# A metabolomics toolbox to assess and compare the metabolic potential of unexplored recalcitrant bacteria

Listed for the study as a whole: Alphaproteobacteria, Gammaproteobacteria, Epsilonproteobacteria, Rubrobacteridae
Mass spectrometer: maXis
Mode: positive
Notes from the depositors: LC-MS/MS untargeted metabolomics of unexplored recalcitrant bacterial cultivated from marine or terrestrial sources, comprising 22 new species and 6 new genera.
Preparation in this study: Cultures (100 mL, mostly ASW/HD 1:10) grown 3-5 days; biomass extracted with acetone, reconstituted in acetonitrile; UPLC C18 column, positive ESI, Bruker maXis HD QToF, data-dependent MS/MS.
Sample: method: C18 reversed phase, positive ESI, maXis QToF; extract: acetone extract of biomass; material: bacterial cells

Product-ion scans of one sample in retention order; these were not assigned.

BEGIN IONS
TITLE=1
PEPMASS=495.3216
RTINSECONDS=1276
90.9767 1
158.9639 1
226.9515 6
495.3213 100
END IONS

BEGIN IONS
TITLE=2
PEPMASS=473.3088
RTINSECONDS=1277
200.9536 2
473.3083 100
END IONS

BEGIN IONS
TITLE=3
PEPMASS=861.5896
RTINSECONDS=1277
90.9770 1
226.9515 2
861.5914 100
END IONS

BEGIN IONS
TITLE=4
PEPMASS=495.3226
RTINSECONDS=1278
90.9769 1
158.9642 1
226.9515 5
311.2951 1
312.2978 1
495.3217 100
END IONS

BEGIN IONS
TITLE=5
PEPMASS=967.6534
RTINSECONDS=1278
90.9767 1
226.9522 1
683.3828 2
965.6194 1
967.6539 100
END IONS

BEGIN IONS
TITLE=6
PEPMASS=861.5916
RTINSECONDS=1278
90.9758 2
226.9517 3
551.3040 2
861.5900 100
END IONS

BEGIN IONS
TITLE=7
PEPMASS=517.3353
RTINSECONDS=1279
242.9253 1
311.2938 1
514.9850 1
515.3228 1
517.3341 100
END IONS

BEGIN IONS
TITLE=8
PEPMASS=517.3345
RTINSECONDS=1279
226.9531 1
242.9267 1
311.2960 1
312.2981 1
514.9886 3
515.3230 1
517.3344 100
END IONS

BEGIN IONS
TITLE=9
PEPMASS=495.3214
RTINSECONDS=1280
90.9766 2
158.9642 1
226.9515 6
495.3210 100
END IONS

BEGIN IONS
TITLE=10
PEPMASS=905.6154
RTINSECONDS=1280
90.9767 6
158.9638 3
226.9520 10
265.9626 2
362.9269 7
430.9136 7
498.9009 2
702.4688 2
905.6154 100
END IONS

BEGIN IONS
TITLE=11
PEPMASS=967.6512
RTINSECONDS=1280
90.9764 3
158.9650 3
226.9511 6
965.6184 12
967.6533 100
END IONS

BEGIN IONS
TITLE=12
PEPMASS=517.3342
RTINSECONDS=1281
226.9509 1
242.9244 1
311.2945 2
486.3169 1
514.9894 2
515.3226 1
517.3339 100
END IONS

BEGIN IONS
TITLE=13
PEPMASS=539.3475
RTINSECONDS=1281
90.9763 2
129.9875 2
200.9533 2
226.9521 2
265.9624 5
311.2953 2
508.3294 1
514.9859 1
539.3467 100
END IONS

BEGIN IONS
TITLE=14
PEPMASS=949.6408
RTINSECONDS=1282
90.9772 2
226.9512 3
639.3550 2
949.6417 100
END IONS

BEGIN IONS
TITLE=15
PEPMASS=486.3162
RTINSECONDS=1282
226.9507 3
486.3157 100
END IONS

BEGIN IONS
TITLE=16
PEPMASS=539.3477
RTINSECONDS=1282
85.9970 1
90.9765 1
129.9877 1
200.9524 2
226.9517 2
265.9619 5
311.2942 2
508.3281 1
539.3464 100
END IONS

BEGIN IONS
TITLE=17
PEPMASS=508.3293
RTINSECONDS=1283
507.3279 6
508.3281 100
END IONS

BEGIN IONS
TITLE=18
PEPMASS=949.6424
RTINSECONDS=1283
90.9766 5
226.9509 4
949.6388 100
END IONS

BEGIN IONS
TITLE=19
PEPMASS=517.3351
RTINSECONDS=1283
226.9513 3
514.9897 3
515.3209 2
517.3337 100
END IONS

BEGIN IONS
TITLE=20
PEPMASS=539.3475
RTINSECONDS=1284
90.9764 1
129.9878 2
197.9751 1
200.9527 2
226.9513 3
265.9623 6
311.2951 2
508.3291 1
539.3478 100
END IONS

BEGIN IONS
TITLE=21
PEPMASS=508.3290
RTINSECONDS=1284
507.3294 4
508.3287 100
END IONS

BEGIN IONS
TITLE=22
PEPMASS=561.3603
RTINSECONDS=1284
226.9520 2
311.2936 2
530.3416 3
561.3599 100
END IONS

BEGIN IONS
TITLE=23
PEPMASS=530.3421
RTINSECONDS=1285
90.9766 2
226.9516 4
530.3412 100
END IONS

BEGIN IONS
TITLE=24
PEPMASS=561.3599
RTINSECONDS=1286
311.2944 2
530.3412 5
530.8418 2
561.3598 100
END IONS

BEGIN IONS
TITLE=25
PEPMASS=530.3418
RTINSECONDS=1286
90.9761 2
226.9510 3
530.3419 100
END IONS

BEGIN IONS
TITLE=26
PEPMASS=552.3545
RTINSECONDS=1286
226.9527 4
529.3288 4
529.6620 5
552.3553 100
END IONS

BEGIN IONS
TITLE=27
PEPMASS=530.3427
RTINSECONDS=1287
90.9766 2
158.9642 1
226.9521 3
530.3418 100
END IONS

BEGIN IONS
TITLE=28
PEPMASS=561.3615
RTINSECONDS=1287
226.9517 2
311.2943 1
530.3424 5
561.3601 100
END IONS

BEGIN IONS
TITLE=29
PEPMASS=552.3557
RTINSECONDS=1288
529.3293 3
552.3550 100
END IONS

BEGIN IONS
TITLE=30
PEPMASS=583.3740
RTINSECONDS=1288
90.9770 3
226.9512 4
242.9257 4
311.2931 2
552.3547 9
552.8553 3
583.3734 100
END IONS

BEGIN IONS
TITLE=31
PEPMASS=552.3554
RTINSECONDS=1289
529.6642 2
549.8500 2
552.3543 100
END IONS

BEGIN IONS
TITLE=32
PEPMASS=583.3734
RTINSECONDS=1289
90.9764 2
226.9515 3
242.9249 4
311.2948 2
552.3530 8
552.8554 4
583.3728 100
END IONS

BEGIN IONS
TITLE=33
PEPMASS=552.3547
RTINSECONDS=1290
549.8524 3
550.3539 2
552.3550 100
END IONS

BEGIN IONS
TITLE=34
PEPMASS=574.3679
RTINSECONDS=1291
226.9514 4
265.9614 3
571.8670 6
572.3635 3
574.3685 100
END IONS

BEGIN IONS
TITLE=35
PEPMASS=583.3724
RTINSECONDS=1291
226.9507 5
242.9253 7
552.3549 8
583.3729 100
END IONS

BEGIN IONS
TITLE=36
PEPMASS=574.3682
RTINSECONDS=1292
90.9758 3
129.9879 3
226.9519 3
571.8630 3
572.3691 3
574.3683 100
END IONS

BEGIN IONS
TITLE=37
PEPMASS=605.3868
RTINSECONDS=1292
90.9765 7
129.9874 11
226.9512 19
265.9624 36
311.2937 5
401.9369 5
574.3668 13
574.8678 5
605.3873 100
END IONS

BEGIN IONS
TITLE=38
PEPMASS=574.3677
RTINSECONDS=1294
226.9525 5
265.9631 6
574.3681 100
END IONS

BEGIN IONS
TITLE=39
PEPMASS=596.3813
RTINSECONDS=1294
90.9764 9
226.9508 10
265.9618 5
596.3820 100
END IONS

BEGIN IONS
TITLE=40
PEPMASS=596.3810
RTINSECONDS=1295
90.9761 5
226.9516 14
265.9625 5
596.3815 100
END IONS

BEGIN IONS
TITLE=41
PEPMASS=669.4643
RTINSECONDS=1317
90.9769 14
158.9644 9
226.9520 24
430.9148 5
669.4651 100
END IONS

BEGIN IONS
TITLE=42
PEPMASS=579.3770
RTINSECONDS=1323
226.9514 6
242.9250 6
265.9631 10
304.9731 5
579.3777 100
END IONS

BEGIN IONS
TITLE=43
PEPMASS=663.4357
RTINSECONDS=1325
226.9509 9
265.9622 4
663.4349 100
END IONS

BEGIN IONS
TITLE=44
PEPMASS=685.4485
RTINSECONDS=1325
90.9767 7
129.9880 5
226.9514 13
685.4490 100
END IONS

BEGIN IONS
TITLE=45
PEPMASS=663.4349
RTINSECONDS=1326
226.9521 6
265.9626 5
663.4351 100
END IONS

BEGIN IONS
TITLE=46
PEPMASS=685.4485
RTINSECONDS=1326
90.9763 5
129.9872 5
226.9515 9
265.9626 8
683.4313 7
685.4481 100
END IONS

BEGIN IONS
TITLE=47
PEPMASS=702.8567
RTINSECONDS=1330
90.9766 41
158.9638 11
226.9510 100
294.9388 11
362.9261 25
430.9129 9
END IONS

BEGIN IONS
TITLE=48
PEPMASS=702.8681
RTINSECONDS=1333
90.9764 42
158.9641 10
226.9514 100
227.9543 3
294.9387 12
362.9262 26
430.9136 7
663.4329 4
END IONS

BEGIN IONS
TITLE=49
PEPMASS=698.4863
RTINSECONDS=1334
90.9767 13
158.9642 5
226.9516 19
362.9260 8
698.4835 100
END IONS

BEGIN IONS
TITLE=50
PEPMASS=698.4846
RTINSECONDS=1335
90.9764 14
226.9515 20
362.9263 9
430.9149 5
698.4858 100
END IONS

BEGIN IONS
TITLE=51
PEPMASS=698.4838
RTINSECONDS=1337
90.9762 11
158.9633 5
226.9514 18
362.9278 6
696.9114 7
698.4854 100
END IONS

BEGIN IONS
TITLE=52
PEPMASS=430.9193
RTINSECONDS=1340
90.9766 70
158.9644 87
226.9521 100
227.9557 6
429.3187 18
END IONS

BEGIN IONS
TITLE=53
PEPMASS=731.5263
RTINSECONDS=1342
90.9769 7
226.9512 12
265.9622 4
728.9666 4
731.5261 100
END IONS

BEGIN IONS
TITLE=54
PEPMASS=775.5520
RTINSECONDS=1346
90.9765 6
226.9512 10
265.9621 4
775.5508 100
END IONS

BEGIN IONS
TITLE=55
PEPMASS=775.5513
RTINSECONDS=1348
90.9764 5
158.9632 5
226.9501 12
265.9621 8
775.5523 100
END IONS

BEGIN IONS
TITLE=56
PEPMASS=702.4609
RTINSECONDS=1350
90.9769 38
158.9641 10
226.9517 100
227.9541 4
294.9380 10
362.9263 25
430.9147 7
699.9694 3
702.4620 19
END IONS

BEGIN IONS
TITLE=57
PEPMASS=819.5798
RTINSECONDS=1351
90.9766 4
158.9658 4
226.9523 9
265.9625 5
819.5804 100
END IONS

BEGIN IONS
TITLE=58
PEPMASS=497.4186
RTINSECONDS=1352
90.9766 40
158.9638 34
226.9515 100
227.9554 4
497.4173 23
END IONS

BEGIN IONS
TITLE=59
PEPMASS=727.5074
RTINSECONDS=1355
90.9771 6
226.9515 6
727.5065 100
END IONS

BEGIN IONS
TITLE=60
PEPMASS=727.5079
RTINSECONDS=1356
90.9764 5
226.9519 9
727.5070 100
END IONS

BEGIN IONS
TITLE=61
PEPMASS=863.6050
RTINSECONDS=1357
90.9766 4
129.9874 4
226.9520 6
265.9640 3
863.6064 100
END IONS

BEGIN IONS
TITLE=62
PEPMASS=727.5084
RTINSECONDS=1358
90.9767 5
226.9531 7
265.9633 5
727.5073 100
END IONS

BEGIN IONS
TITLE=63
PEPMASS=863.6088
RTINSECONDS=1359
226.9514 9
863.6058 100
END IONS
